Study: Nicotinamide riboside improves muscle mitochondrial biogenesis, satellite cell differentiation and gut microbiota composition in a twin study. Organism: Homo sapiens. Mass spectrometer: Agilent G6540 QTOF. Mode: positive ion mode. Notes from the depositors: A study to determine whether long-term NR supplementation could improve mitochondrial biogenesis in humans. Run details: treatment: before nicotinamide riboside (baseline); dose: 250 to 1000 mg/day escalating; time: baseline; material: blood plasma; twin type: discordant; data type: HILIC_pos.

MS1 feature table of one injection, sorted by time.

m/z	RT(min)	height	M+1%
520.338	2.72	4.2e2	-
428.337	2.73	9.3e2	-
513.419	2.73	6.6e2	-
157.135	2.73	5.0e2	-
585.475	2.73	4.1e2	-
236.938	2.74	6.0e2	-
199.128	2.75	1.0e3	-
337.145	2.75	7.8e2	-
109.076	2.75	6.8e2	-
141.113	2.75	5.6e2	-
672.526	2.76	5.2e2	-
224.177	2.76	4.4e2	-
224.129	2.77	9.7e2	-
453.398	2.77	9.5e2	-
358.093	2.77	7.5e2	-
131.162	2.77	7.4e2	-
59.061	2.77	4.3e2	-
137.045	2.77	4.1e2	-
494.811	2.78	1.2e3	-
239.149	2.78	8.2e2	-
469.391	2.78	8.1e2	-
541.448	2.78	6.5e2	-
119.089	2.78	6.0e2	-
381.341	2.78	5.7e2	-
171.148	2.78	5.4e2	-
226.180	2.79	8.9e2	-
272.235	2.79	7.0e2	-
364.143	2.79	6.3e2	-
490.206	2.79	4.4e2	-
557.444	2.80	7.0e2	-
274.015	2.80	4.9e2	-
492.816	2.80	4.3e2	-
283.175	2.80	4.3e2	-
276.197	2.81	1.1e3	-
164.128	2.81	9.6e2	-
644.495	2.81	7.8e2	-
651.534	2.81	4.4e2	-
158.118	2.82	1.3e3	-
888.567	2.82	5.0e2	-
931.530	2.82	4.3e2	55
496.339	2.83	7.2e2	-
167.075	2.83	5.8e2	-
346.132	2.83	4.0e2	-
909.547	2.84	1.4e3	62
122.054	2.84	6.5e2	-
257.224	2.84	4.3e2	-
675.677	2.84	4.2e2	-
213.145	2.84	4.1e2	-
378.323	2.85	7.1e2	-
263.109	2.85	5.3e2	-
157.171	2.85	5.2e2	-
410.346	2.85	4.8e2	-
210.163	2.85	4.6e2	-
625.519	2.86	6.6e2	-
251.185	2.86	6.5e2	-
157.133	2.86	5.7e2	-
887.564	2.86	5.7e2	-
181.170	2.86	4.6e2	-
180.103	2.87	1.3e3	-
158.068	2.87	8.0e2	-
218.077	2.87	4.4e2	-
513.418	2.88	8.7e2	-
195.187	2.88	5.1e2	-
565.570	2.88	4.9e2	-
168.123	2.89	7.7e2	-
195.149	2.89	7.3e2	-
237.233	2.89	5.9e2	-
359.122	2.89	4.6e2	-
351.330	2.90	6.6e2	-
312.325	2.91	1.2e3	-
585.475	2.91	6.1e2	-
172.096	2.91	5.2e2	-
354.339	2.91	5.0e2	-
623.504	2.91	4.4e2	-
406.329	2.91	4.2e2	-
256.174	2.91	4.1e2	-
625.515	2.91	4.1e2	-
136.112	2.92	1.6e3	-
166.086	2.92	7.3e2	-
239.147	2.92	7.3e2	-
599.503	2.93	8.9e2	-
309.295	2.93	6.1e2	-
600.504	2.93	5.7e2	-
181.135	2.93	5.4e2	-
114.092	2.93	5.0e2	-
59.060	2.93	4.1e2	-
152.101	2.93	4.1e2	-
336.315	2.94	1.2e3	-
565.565	2.94	8.7e2	58
604.384	2.95	1.7e3	52
243.205	2.95	5.7e2	-
859.535	2.95	4.7e2	-
391.342	2.96	6.1e2	-
145.133	2.96	5.5e2	-
629.552	2.96	4.8e2	-
881.511	2.96	4.5e2	-
524.373	2.96	4.0e2	-
236.939	2.97	7.1e2	-
702.537	2.97	6.5e2	-
146.118	2.97	5.6e2	-
388.251	2.97	5.1e2	-
289.293	2.97	4.7e2	-
600.468	2.98	1.1e3	-
359.123	2.98	6.8e2	-
201.102	2.98	5.3e2	-
171.149	2.98	4.8e2	-
484.403	2.98	4.8e2	-
380.337	2.99	1.9e3	-
129.102	2.99	9.0e2	-
538.538	2.99	5.7e2	-
251.185	2.99	5.7e2	-
89.059	2.99	4.5e2	-
290.284	3.01	4.3e2	-
344.228	3.02	6.1e2	-
208.133	3.02	5.0e2	-
572.457	3.02	4.6e2	-
628.499	3.03	8.1e2	-
262.253	3.03	6.4e2	-
229.196	3.03	6.3e2	-
244.263	3.03	5.4e2	-
218.078	3.03	5.2e2	-
162.127	3.03	5.2e2	-
197.128	3.04	6.4e2	-
250.178	3.04	4.8e2	-
158.963	3.05	5.7e2	-
203.064	3.06	8.0e2	-
378.327	3.06	6.8e2	-
337.142	3.07	9.1e2	-
760.582	3.07	4.9e2	-
111.091	3.07	4.7e2	-
347.315	3.07	4.5e2	-
226.159	3.08	1.3e3	-
231.170	3.08	7.9e2	-
615.487	3.08	5.8e2	-
601.522	3.08	5.7e2	-
193.143	3.09	7.2e2	-
603.535	3.10	8.5e2	46
265.118	3.10	6.0e2	-
372.273	3.10	5.9e2	-
659.511	3.10	4.7e2	-
601.470	3.10	4.7e2	-
428.381	3.11	8.2e2	-
199.130	3.11	6.9e2	-
300.202	3.11	6.9e2	-
213.196	3.11	5.9e2	-
176.143	3.11	4.1e2	-
125.937	3.12	6.6e2	-
702.538	3.12	5.8e2	53
89.060	3.12	5.7e2	-
381.340	3.12	5.5e2	-
125.071	3.12	4.7e2	-
208.168	3.12	4.4e2	-
86.909	3.13	1.2e3	-
266.222	3.13	6.9e2	-
470.810	3.13	5.5e2	-
289.294	3.13	4.6e2	-
109.075	3.13	4.6e2	-
131.162	3.13	4.3e2	-
181.133	3.14	6.4e2	-
195.149	3.14	5.6e2	-
115.085	3.14	5.3e2	-
409.372	3.15	1.0e3	-
234.222	3.15	6.7e2	-
923.020	3.15	5.5e2	-
119.089	3.15	5.1e2	-
408.331	3.15	4.1e2	-
212.144	3.16	1.2e3	-
363.311	3.16	8.5e2	-
325.200	3.16	6.0e2	-
226.183	3.16	4.7e2	-
122.054	3.17	6.7e2	-
923.009	3.17	6.1e2	-
541.450	3.17	5.8e2	-
498.398	3.17	5.0e2	-
538.541	3.17	5.0e2	-
229.200	3.17	4.7e2	-
114.055	3.18	8.8e2	-
208.134	3.18	5.6e2	-
557.446	3.18	5.4e2	-
469.396	3.18	5.2e2	-
571.459	3.19	1.0e3	-
256.176	3.19	5.0e2	-
157.133	3.19	4.6e2	-
565.571	3.20	7.9e2	-
372.274	3.20	4.0e2	-
282.279	3.21	6.5e2	-
575.504	3.21	6.4e2	-
565.562	3.21	6.1e2	-
60.080	3.21	5.2e2	-
210.161	3.21	4.7e2	-
351.328	3.22	7.2e2	-
227.155	3.23	7.9e2	-
227.173	3.23	7.6e2	-
322.286	3.23	6.7e2	-
230.187	3.24	7.0e2	-
90.935	3.24	5.5e2	-
391.341	3.24	5.4e2	-
392.291	3.25	4.8e2	-
195.185	3.25	4.7e2	-
266.153	3.26	1.2e3	-
422.302	3.26	1.0e3	-
112.895	3.26	7.9e2	-
281.088	3.26	7.6e2	-
190.911	3.26	6.1e2	-
701.406	3.27	1.1e3	-
358.832	3.27	7.6e2	-
526.753	3.27	5.3e2	-
612.713	3.27	5.0e2	-
778.636	3.27	4.4e2	-
376.299	3.28	1.1e3	-
183.005	3.28	1.0e3	-
575.491	3.28	6.9e2	49
156.042	3.29	2.0e3	-
628.689	3.29	2.0e3	-
371.255	3.29	1.7e3	-
385.271	3.29	1.1e3	-
625.313	3.29	1.1e3	-
714.653	3.29	6.4e2	-
1136.449	3.29	4.4e2	-
1550.259	3.30	1.2e3	54
376.806	3.30	1.2e3	-
1258.397	3.30	7.9e2	86
265.133	3.30	5.8e2	-
679.433	3.30	4.3e2	-
621.391	3.30	4.1e2	-
1052.491	3.30	4.1e2	-
1090.973	3.30	4.1e2	186
1130.457	3.31	2.1e3	-
1214.416	3.31	2.0e3	44
1302.375	3.31	1.2e3	26
445.292	3.31	1.2e3	-
1470.298	3.31	1.1e3	-
1554.258	3.31	9.9e2	-
1089.473	3.31	9.5e2	99
1301.380	3.31	8.3e2	-
920.550	3.31	6.7e2	-
1173.430	3.31	6.4e2	-
1216.916	3.31	4.9e2	76
1172.435	3.31	4.1e2	-
1384.337	3.32	2.1e3	43
459.307	3.32	1.9e3	-
1298.376	3.32	1.5e3	-
1050.491	3.32	1.3e3	-
547.358	3.32	1.3e3	41
1173.441	3.32	8.2e2	108
591.381	3.32	7.6e2	-
1341.353	3.32	6.9e2	122
402.269	3.32	4.1e2	-
503.334	3.33	1.8e3	36
1005.514	3.33	1.1e3	87
489.317	3.33	1.1e3	-
965.537	3.33	8.4e2	-
635.412	3.33	8.0e2	-
126.920	3.33	5.8e2	-
1425.320	3.33	4.8e2	140
372.257	3.33	4.1e2	-
374.808	3.34	2.2e3	-
1382.338	3.34	1.1e3	75
1466.299	3.34	1.1e3	-
429.296	3.34	1.1e3	-
473.322	3.34	1.0e3	-
879.575	3.34	9.0e2	-
517.349	3.34	9.0e2	-
462.766	3.34	6.0e2	-
1509.277	3.34	4.9e2	127
386.273	3.34	4.1e2	-
1300.378	3.35	2.0e3	-
1468.300	3.35	1.8e3	41
1131.458	3.35	1.3e3	-
966.532	3.35	1.3e3	-
1134.451	3.35	1.2e3	-
401.266	3.35	1.0e3	-
1299.377	3.35	9.1e2	-
460.309	3.35	7.2e2	-
1257.401	3.35	7.1e2	-
714.645	3.35	7.1e2	-
357.239	3.35	7.0e2	-
294.844	3.35	6.3e2	-
1553.263	3.36	8.8e2	-
577.369	3.36	6.3e2	-
561.374	3.36	6.2e2	-
1256.399	3.36	4.7e2	-
605.403	3.36	4.6e2	-
665.418	3.36	4.1e2	-
533.342	3.37	9.3e2	-
621.396	3.37	5.3e2	-
603.520	3.37	4.4e2	-
196.074	3.38	1.6e3	-
591.385	3.39	8.1e2	43
702.408	3.39	7.0e2	-
336.181	3.39	5.6e2	-
277.103	3.39	5.0e2	-
139.124	3.40	6.2e2	-
195.184	3.40	6.0e2	-
1006.079	3.41	1.9e3	-
838.644	3.41	1.7e3	-
1004.080	3.41	1.6e3	-
840.642	3.41	1.5e3	-
815.717	3.41	1.3e3	-
821.708	3.41	1.2e3	-
819.709	3.41	1.2e3	-
842.637	3.41	1.1e3	-
836.648	3.41	1.1e3	-
863.567	3.41	1.1e3	-
878.503	3.41	1.0e3	-
857.577	3.41	9.3e2	-
966.218	3.41	9.2e2	-
903.430	3.41	9.2e2	-
1012.068	3.41	9.0e2	-
922.360	3.41	8.8e2	-
987.145	3.41	8.8e2	-
784.280	3.41	8.7e2	-
924.358	3.41	8.6e2	-
364.340	3.41	8.1e2	-
943.287	3.41	7.8e2	-
1002.085	3.41	7.4e2	-
794.788	3.41	6.5e2	-
983.152	3.41	6.5e2	-
174.127	3.41	5.5e2	-
157.133	3.41	4.1e2	-
1008.074	3.42	1.9e3	-
264.756	3.42	1.8e3	-
338.688	3.42	1.8e3	-
484.556	3.42	1.5e3	-
410.622	3.42	1.5e3	-
116.891	3.42	1.3e3	-
558.489	3.42	1.2e3	-
710.351	3.42	1.1e3	-
796.786	3.42	1.0e3	-
708.350	3.42	9.7e2	-
190.823	3.42	9.4e2	-
782.283	3.42	9.0e2	-
227.154	3.42	8.6e2	-
408.627	3.42	8.1e2	-
564.479	3.42	6.5e2	-
604.386	3.42	5.9e2	-
989.141	3.42	5.8e2	-
712.348	3.42	5.6e2	-
1014.066	3.42	5.5e2	-
947.293	3.42	5.4e2	-
962.220	3.42	5.3e2	-
706.353	3.42	5.2e2	-
928.354	3.42	4.5e2	-
188.826	3.43	1.9e3	-
334.693	3.43	1.8e3	-
486.553	3.43	1.6e3	-
560.485	3.43	1.5e3	-
1010.069	3.43	1.4e3	-
410.626	3.43	1.3e3	-
412.619	3.43	1.3e3	-
151.098	3.43	1.1e3	-
562.484	3.43	1.0e3	-
634.419	3.43	9.9e2	-
636.414	3.43	8.8e2	-
55.989	3.43	8.6e2	-
260.072	3.43	8.4e2	-
664.457	3.43	7.3e2	-
439.384	3.43	7.3e2	-
266.753	3.43	5.2e2	-
860.209	3.43	5.2e2	-
469.392	3.43	5.0e2	-
195.148	3.43	4.9e2	-
638.411	3.43	4.4e2	-
166.087	3.43	4.4e2	-
340.685	3.44	8.2e2	-
312.157	3.44	7.6e2	-
632.419	3.44	6.9e2	-
482.557	3.44	6.6e2	-
391.287	3.44	5.9e2	-
468.581	3.44	5.2e2	-
191.055	3.45	5.5e2	-
147.011	3.45	4.9e2	-
73.034	3.45	4.2e2	-
71.037	3.47	7.8e2	-
227.034	3.47	5.7e2	-
571.463	3.47	4.1e2	-
923.012	3.48	5.3e2	-
121.032	3.49	5.0e2	-
710.350	3.52	4.4e2	-
922.010	3.53	2.0e3	-
225.035	3.53	1.6e3	-
269.976	3.53	1.4e3	-
366.372	3.53	1.1e3	30
453.397	3.53	9.8e2	-
264.754	3.53	8.7e2	-
1006.078	3.53	5.3e2	-
261.077	3.53	4.2e2	-
618.441	3.53	4.1e2	-
336.325	3.54	1.7e3	-
271.971	3.54	1.3e3	-
308.115	3.54	8.1e2	-
594.158	3.54	7.8e2	-
292.901	3.54	7.2e2	-
337.326	3.54	7.0e2	-
464.190	3.54	6.2e2	-
318.721	3.54	6.1e2	-
219.068	3.54	6.0e2	-
758.571	3.54	5.7e2	-
128.070	3.54	5.3e2	-
254.806	3.54	4.9e2	-
